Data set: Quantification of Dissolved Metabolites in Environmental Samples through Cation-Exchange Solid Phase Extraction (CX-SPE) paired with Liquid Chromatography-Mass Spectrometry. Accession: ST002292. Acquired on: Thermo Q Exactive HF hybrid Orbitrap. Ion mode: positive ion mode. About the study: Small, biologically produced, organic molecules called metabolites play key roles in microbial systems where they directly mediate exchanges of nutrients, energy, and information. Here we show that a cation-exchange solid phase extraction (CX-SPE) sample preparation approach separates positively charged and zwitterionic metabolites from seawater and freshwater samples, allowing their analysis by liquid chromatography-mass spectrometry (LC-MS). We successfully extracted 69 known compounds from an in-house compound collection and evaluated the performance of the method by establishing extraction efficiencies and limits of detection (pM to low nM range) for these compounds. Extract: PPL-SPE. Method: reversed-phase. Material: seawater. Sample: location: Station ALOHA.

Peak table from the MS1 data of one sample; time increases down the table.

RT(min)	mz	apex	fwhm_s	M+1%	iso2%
3.06	147.102	6.5e4	5	-	-
3.06	99.014	6.6e4	4	-	-
3.07	129.055	6.2e4	5	-	-
3.08	222.112	2.0e5	5	-	-
3.08	207.159	8.3e4	8	-	-
3.08	229.141	8.0e4	9	-	-
3.08	222.547	6.5e4	6	-	-
3.09	200.201	1.5e5	7	-	-
3.09	110.522	9.2e4	4	-	-
3.09	181.084	1.0e5	4	-	-
3.10	95.086	4.0e5	5	-	-
3.10	252.217	6.3e4	8	-	-
3.11	159.102	6.7e4	5	-	-
3.12	216.096	3.3e5	72	-	-
3.12	213.925	9.5e4	3	-	-
3.13	214.253	6.0e4	3	-	-
3.14	562.344	1.1e5	8	-	-
3.15	110.522	7.9e4	2	-	-
3.16	290.189	7.0e4	3	-	-
3.17	147.044	8.1e4	4	-	-
3.18	120.981	1.6e5	152	-	-
3.18	110.522	8.5e4	2	-	-
3.18	464.297	8.3e4	4	-	-
3.19	242.109	6.7e4	5	-	-
3.20	445.265	3.6e5	5	20	-
3.20	490.322	3.5e5	5	24	-
3.21	483.221	6.9e4	6	-	-
3.22	488.307	6.6e4	14	-	-
3.22	145.000	7.8e4	83	-	-
3.23	99.014	7.6e4	5	-	-
3.24	204.123	2.4e5	4	-	-
3.24	130.123	1.5e5	5	-	-
3.25	232.154	3.6e5	5	16	-
3.25	187.097	2.0e5	4	-	-
3.25	123.081	1.5e5	5	-	-
3.25	209.079	1.4e5	4	-	-
3.25	274.165	6.5e4	10	-	-
3.25	222.544	5.9e4	3	-	-
3.27	350.175	1.5e5	4	-	-
3.27	348.178	4.7e5	5	-	-
3.27	331.152	1.5e5	4	-	-
3.28	353.134	2.8e5	5	14	30
3.28	376.210	1.4e5	4	-	-
3.30	139.091	9.4e4	4	-	-
3.31	136.102	8.4e4	2	-	-
3.32	476.271	2.1e5	5	23	-
3.32	164.143	1.5e5	6	-	-
3.32	225.112	5.9e4	26	-	-
3.33	136.103	1.2e5	4	-	-
3.35	223.133	1.4e5	5	-	-
3.35	456.280	1.7e5	6	-	-
3.35	110.522	1.1e5	6	-	-
3.38	362.158	7.5e4	3	-	-
3.38	102.533	5.9e4	5	-	-
3.39	275.139	8.1e4	7	-	-
3.39	519.313	6.8e4	5	-	-
3.39	222.543	5.9e4	5	-	-
3.41	271.151	7.9e4	6	-	-
3.41	509.257	6.8e4	8	-	-
3.42	179.070	7.6e4	5	-	-
3.42	522.312	2.5e5	10	25	-
3.42	142.123	2.0e5	5	-	-
3.46	340.197	6.9e4	4	-	-
3.47	110.522	1.3e5	4	-	-
3.47	99.014	6.6e4	2	-	-
3.49	102.533	7.9e4	14	-	-
3.50	341.217	1.4e5	5	-	-
3.50	200.201	8.6e4	6	-	-
3.50	370.244	7.9e4	4	-	-
3.50	325.186	7.5e4	5	-	-
3.51	363.199	3.9e5	6	15	-
3.51	342.212	3.8e5	4	16	-
3.51	386.275	1.4e5	6	-	-
3.51	335.138	6.4e4	8	-	-
3.51	91.028	1.1e5	108	-	-
3.51	440.249	7.8e4	4	-	-
3.52	347.168	2.2e5	5	-	-
3.52	110.522	1.3e5	2	-	-
3.52	457.276	7.7e4	3	-	-
3.53	536.328	3.4e5	4	23	-
3.54	135.044	2.3e5	6	-	-
3.55	372.223	4.0e5	4	16	-
3.55	541.284	7.5e4	4	-	-
3.55	377.178	7.4e4	5	-	-
3.55	163.039	7.2e4	5	-	-
3.55	222.541	6.2e4	9	-	-
3.56	157.086	1.4e5	5	-	-
3.56	563.339	1.3e5	7	-	-
3.56	175.097	1.0e5	4	-	-
3.56	296.243	2.1e5	9	17	-
3.56	254.070	1.3e5	3	-	-
3.56	148.052	9.1e4	4	-	-
3.59	356.192	8.6e4	4	-	-
3.60	145.076	5.0e5	352	-	-
3.61	179.064	9.6e4	8	-	-
3.61	124.076	7.8e4	6	-	-
3.62	99.014	6.3e4	8	-	-
3.62	222.112	7.0e4	6	-	-
3.63	492.302	1.3e5	6	-	-
3.64	99.532	3.0e5	181	-	-
3.64	116.002	4.1e5	314	-	-
3.65	227.104	1.8e5	4	-	-
3.65	264.181	3.3e5	4	15	-
3.65	453.210	2.7e5	7	20	-
3.65	236.149	2.6e5	3	-	-
3.65	219.123	2.2e5	4	-	-
3.65	462.318	8.1e4	4	-	-
3.66	422.215	8.8e4	4	-	-
3.66	185.117	8.3e4	3	-	-
3.66	277.155	7.5e4	4	-	-
3.66	223.097	6.6e4	64	-	-
3.66	241.105	4.7e5	4	10	-
3.67	272.197	2.1e5	4	17	-
3.67	110.522	1.3e5	3	-	-
3.67	255.944	1.1e5	162	-	-
3.67	185.117	7.3e4	5	-	-
3.68	173.079	6.4e4	11	-	-
3.70	110.522	1.3e5	2	-	-
3.70	213.278	6.0e4	9	-	-
3.71	149.035	9.0e4	193	-	-
3.71	474.291	4.2e5	3	23	-
3.72	429.233	4.0e5	4	23	-
3.72	451.215	3.7e5	4	22	-
3.72	155.070	1.6e5	5	-	-
3.72	658.332	2.2e5	3	35	-
3.73	111.044	1.2e5	4	-	-
3.73	169.057	6.1e4	3	-	-
3.75	110.522	1.5e5	4	-	-
3.75	102.533	9.8e4	9	-	-
3.75	187.097	6.4e4	7	-	-
3.75	494.257	2.3e5	4	31	-
3.75	517.333	1.2e5	3	-	-
3.75	143.107	6.6e4	6	-	-
3.76	293.150	8.7e4	5	-	-
3.76	214.905	5.9e4	8	-	-
3.77	412.160	6.3e4	86	-	-
3.78	310.201	5.9e4	4	-	-
3.80	460.239	1.5e5	3	-	-
3.81	169.086	2.7e5	5	-	-
3.81	110.522	1.6e5	4	-	-
3.82	303.688	8.3e4	4	-	-
3.82	416.249	1.5e5	4	-	-
3.82	312.202	1.5e5	4	24	-
3.82	606.370	8.6e4	4	-	-
3.82	181.086	7.3e4	8	-	-
3.83	422.215	1.5e5	6	-	-
3.83	246.170	1.4e5	3	-	-
3.83	424.212	7.5e4	4	-	-
3.83	248.128	6.2e4	5	-	-
3.84	163.039	6.7e4	5	-	-
3.86	231.122	6.2e4	3	-	-
3.86	534.349	5.2e5	3	25	-
3.86	236.113	1.3e5	3	-	-
3.87	264.122	1.3e5	3	-	-
3.87	527.247	8.3e4	4	-	-
3.87	185.117	6.9e4	4	-	-
3.87	194.140	6.4e4	3	-	-
3.87	392.205	1.1e5	3	-	-
3.88	159.065	1.0e5	4	-	-
3.88	172.133	7.0e4	8	-	-
3.89	142.123	2.1e5	3	-	-
3.89	183.078	6.7e4	5	-	-
3.90	188.128	4.2e5	3	12	-
3.90	233.186	3.4e5	3	13	-
3.90	210.110	1.7e5	3	-	-
3.90	124.112	1.1e5	3	-	-
3.91	202.144	6.4e4	5	-	-
3.91	135.081	5.9e4	20	-	-
3.92	146.060	1.2e5	4	-	-
3.93	520.297	2.6e5	3	24	-
3.94	110.522	1.7e5	3	-	-
3.94	340.212	7.6e4	4	-	-
3.95	563.339	8.7e4	3	-	-
3.97	110.522	1.5e5	1	-	-
3.98	566.339	2.5e5	6	31	-
3.98	312.144	6.5e4	4	-	-
3.98	267.170	6.0e4	4	-	-
3.99	110.522	1.5e5	1	-	-
3.99	207.159	1.0e5	4	-	-
4.00	252.217	6.4e4	4	-	-
4.01	137.060	1.2e5	6	-	-
4.02	92.523	9.9e4	57	-	-
4.02	503.318	7.6e4	3	-	-
4.03	580.354	3.8e5	3	26	-
4.03	294.134	1.8e5	4	-	-
4.03	607.365	1.4e5	5	30	-
4.03	500.307	1.2e5	4	24	-
4.03	212.118	1.1e5	4	-	-
4.03	178.159	9.9e4	9	-	-
4.04	205.084	1.3e5	4	-	-
4.04	109.102	1.6e5	5	-	-
4.04	228.160	1.3e5	4	-	-
4.04	420.236	1.3e5	4	-	-
4.04	585.310	5.9e4	5	-	-
4.05	137.096	1.7e5	4	-	-
4.05	375.178	1.4e5	3	-	-
4.06	188.563	3.2e5	55	-	-
4.06	397.160	2.2e5	5	17	28
4.06	286.213	7.9e4	3	-	-
4.08	501.302	1.0e5	3	-	-
4.09	484.276	6.1e4	2	-	-
4.10	144.138	2.2e5	5	-	-
4.11	702.358	1.2e5	2	-	-
4.11	291.134	8.9e4	3	-	-
4.12	407.225	2.0e5	4	25	-
4.12	280.212	1.1e5	5	-	-
4.12	385.243	8.7e4	4	-	-
4.12	197.117	3.7e5	4	12	-
4.12	536.328	9.2e4	5	-	-
4.12	242.175	7.4e4	4	-	-
4.13	395.134	6.9e4	105	-	-
4.13	180.102	6.7e4	6	-	-
4.13	257.136	1.6e5	6	-	-
4.13	235.154	1.1e5	6	-	-
4.13	181.122	1.1e5	6	-	-
4.14	101.060	1.1e5	6	-	-
4.14	110.522	2.0e5	10	-	-
4.14	406.184	1.4e5	3	-	-
4.14	246.170	1.3e5	3	-	-
4.14	201.112	9.3e4	4	-	-
4.15	296.170	1.3e5	3	-	-
4.15	385.149	6.1e4	104	-	-
4.15	249.117	3.0e5	3	28	-
4.15	497.236	2.7e5	4	26	-
4.16	416.249	3.4e5	3	20	-
4.16	199.097	7.0e4	4	-	-
4.16	234.149	6.8e4	3	-	-
4.16	264.196	6.0e4	5	-	-
4.16	386.239	4.3e5	3	20	-
4.16	222.530	8.3e4	32	-	-
4.16	369.212	6.9e4	4	-	-
4.17	293.149	9.6e4	4	-	-
4.18	391.194	1.1e5	4	-	-
4.19	110.522	2.0e5	5	-	-
4.20	561.360	1.1e5	3	-	-
4.20	538.284	1.9e5	3	29	-
4.21	334.215	9.2e4	4	42	-
4.21	425.144	6.4e4	100	-	-
4.22	473.259	3.5e5	3	22	-
4.22	518.317	2.9e5	3	24	-
4.22	495.241	3.1e5	3	21	-
4.23	130.123	1.3e5	5	-	-
4.24	188.563	3.8e5	8	-	-
4.24	400.218	9.3e4	3	-	-
4.24	119.090	6.7e4	340	-	-
4.24	467.106	6.7e4	2	-	-
4.24	286.201	6.5e4	4	-	-
4.25	252.080	3.3e5	3	19	-
4.25	231.567	2.1e5	2	-	-
4.25	382.150	2.0e5	3	-	-
4.25	405.135	1.5e5	3	-	-
4.25	466.242	1.9e5	3	24	35
4.26	153.055	1.9e5	4	-	-
4.26	286.637	6.8e4	3	-	-
4.26	241.143	6.3e4	7	-	-
4.26	260.186	6.5e4	6	-	-
4.27	578.375	4.1e5	3	28	-
4.27	286.135	2.2e5	3	-	-
4.28	188.563	3.3e5	2	-	-
4.28	571.273	8.1e4	3	-	-
4.28	294.133	1.2e5	5	-	-
4.29	102.533	1.7e5	23	-	-
4.29	354.118	1.0e5	3	-	-
4.30	110.522	2.0e5	9	-	-
4.30	504.265	1.1e5	3	-	-
4.30	607.365	6.7e4	2	-	-
4.32	460.275	2.1e5	3	18	-
4.33	144.982	4.5e5	4	-	-
4.33	146.980	1.6e5	4	-	-
4.33	178.123	1.1e5	5	-	-
4.34	317.194	5.8e4	7	-	-
4.34	564.323	2.1e5	3	24	-
4.34	355.139	7.3e4	85	-	-
4.35	295.211	7.0e4	7	-	-
4.35	610.365	1.5e5	6	34	-
4.35	337.128	6.2e4	100	-	-
4.36	624.380	2.4e5	3	27	-
4.36	651.391	9.3e4	5	33	-
4.36	471.197	6.3e4	5	-	-
4.37	466.242	2.8e5	4	28	34
4.38	207.088	2.0e5	4	-	-
4.38	206.082	1.5e5	3	-	-
4.38	157.122	6.6e4	5	-	-
4.39	382.209	1.1e5	2	-	-
4.39	288.181	8.1e4	3	-	-
4.39	547.344	7.4e4	3	-	-
4.40	188.563	3.2e5	4	12	-
4.41	371.266	2.6e5	3	18	-
4.41	393.247	6.8e4	2	-	-
4.41	436.231	1.3e5	3	-	-
4.42	198.149	5.8e4	4	-	-
4.42	178.159	6.7e4	9	-	-
4.43	255.170	1.7e5	2	-	-
4.43	215.175	1.1e5	4	-	-
4.44	318.239	2.1e5	3	-	-
4.44	295.163	1.6e5	3	-	-
4.46	177.127	7.5e4	4	-	-
4.47	230.175	2.4e5	4	-	-
4.47	185.117	2.0e5	4	-	-
4.47	149.096	1.2e5	5	-	-
4.47	202.144	2.5e5	3	-	-
4.47	291.134	7.1e4	4	-	-
4.47	308.207	6.0e4	2	-	-
4.48	167.107	4.0e5	4	10	-
4.48	545.328	1.1e5	2	-	-
4.48	207.099	8.2e4	4	-	-
4.48	285.130	6.9e4	2	-	-
4.48	263.149	6.4e4	3	-	-
4.48	301.191	3.3e5	3	19	-
4.48	280.176	7.7e4	3	-	-
4.48	313.249	6.0e4	2	-	-
4.49	105.034	1.5e5	4	-	-
4.49	251.175	1.0e5	3	-	-
4.49	540.279	6.6e4	4	-	-
4.50	167.070	6.0e4	6	-	-
4.51	271.130	3.5e5	3	22	-
4.51	560.328	3.1e5	3	31	-
4.52	541.263	2.9e5	4	21	-
4.52	582.310	9.7e4	3	-	-
4.52	356.171	6.8e4	112	-	-
4.52	164.107	5.9e4	5	-	-
4.53	258.170	1.2e5	4	-	-
4.53	414.176	9.0e4	95	-	-
4.53	213.112	1.1e5	4	-	-
4.53	260.186	1.0e5	4	-	-
4.54	110.522	2.0e5	10	-	-
4.54	230.139	7.1e4	3	-	-
4.54	177.091	6.3e4	5	-	-
4.54	188.563	3.6e5	8	-	-
4.55	446.296	2.7e5	4	22	-
4.55	249.160	7.8e4	3	-	-
4.55	442.171	6.3e4	48	-	-
4.55	109.102	1.7e5	4	-	-
4.55	451.252	6.3e4	5	-	-
4.56	155.107	1.5e5	4	-	-
4.56	439.219	9.6e4	3	-	-
4.56	441.187	1.8e5	3	-	-
4.56	394.161	1.7e5	3	-	-
4.56	419.204	1.6e5	3	-	-
4.57	577.344	3.7e5	2	32	-
4.57	622.401	1.7e5	3	38	-
4.57	464.263	9.7e4	4	-	-
4.57	599.326	4.0e5	3	26	-
4.57	517.286	2.1e5	3	30	-
4.57	308.149	1.8e5	3	24	-
4.57	416.192	6.1e4	118	-	-
4.58	539.268	1.9e5	3	23	-
4.58	562.344	1.4e5	3	21	-
4.59	309.133	6.1e4	129	-	-
4.59	182.190	1.2e5	4	-	-
4.60	149.060	3.4e5	4	-	-
4.60	413.144	6.5e4	107	-	-
4.60	460.276	1.8e5	3	23	-
4.60	103.038	6.0e4	11	-	-
4.60	372.202	5.9e4	94	-	-
4.61	368.171	6.4e4	108	-	-
4.61	174.995	7.1e4	78	-	-
4.62	385.318	2.7e5	3	-	-
4.62	668.407	7.7e4	2	-	-
4.62	426.176	6.8e4	99	-	-
4.62	430.265	3.8e5	3	20	-
4.63	362.241	9.5e4	4	-	-
4.64	225.148	6.4e4	5	-	-
4.64	288.181	6.4e4	4	-	-
4.64	386.321	6.1e4	3	-	-
4.65	608.349	1.1e5	3	35	-
4.65	435.221	8.3e4	4	-	-
4.65	450.211	1.5e5	3	-	-
4.66	548.292	6.6e4	3	-	-
4.67	510.268	2.7e5	3	-	-
4.67	110.522	2.3e5	7	-	-
4.67	102.533	1.8e5	21	-	-
4.67	512.265	7.3e4	2	-	-
4.69	504.302	2.2e5	3	21	-
4.71	242.175	3.1e5	4	14	-
4.71	444.244	8.2e4	3	-	-
4.72	179.107	1.1e5	4	-	-
4.73	110.522	2.0e5	3	-	-
4.74	313.183	7.1e4	5	-	-
4.74	155.107	2.2e5	4	-	-
4.74	173.117	2.1e5	3	-	-
4.74	353.160	8.9e4	120	-	-
4.74	409.150	8.1e4	100	-	-
4.74	218.175	6.2e4	3	-	-
4.75	109.102	4.4e5	3	9	-
4.75	332.255	1.8e5	2	-	-
4.75	195.099	1.4e5	3	-	-
4.75	309.179	1.2e5	2	-	-
4.75	367.139	8.5e4	117	-	-
4.75	269.186	7.4e4	3	-	-
4.75	147.062	9.7e4	3	-	-
4.76	510.268	3.6e5	4	23	32
4.76	204.196	1.7e5	3	-	-
4.77	621.381	2.3e5	2	28	-
4.77	604.354	9.8e4	3	-	-
4.77	515.223	9.2e4	5	-	-
4.78	589.355	5.8e4	2	-	-
4.78	297.133	8.2e4	5	-	-
4.79	193.079	8.7e4	3	-	-
4.79	314.160	6.1e4	5	-	-
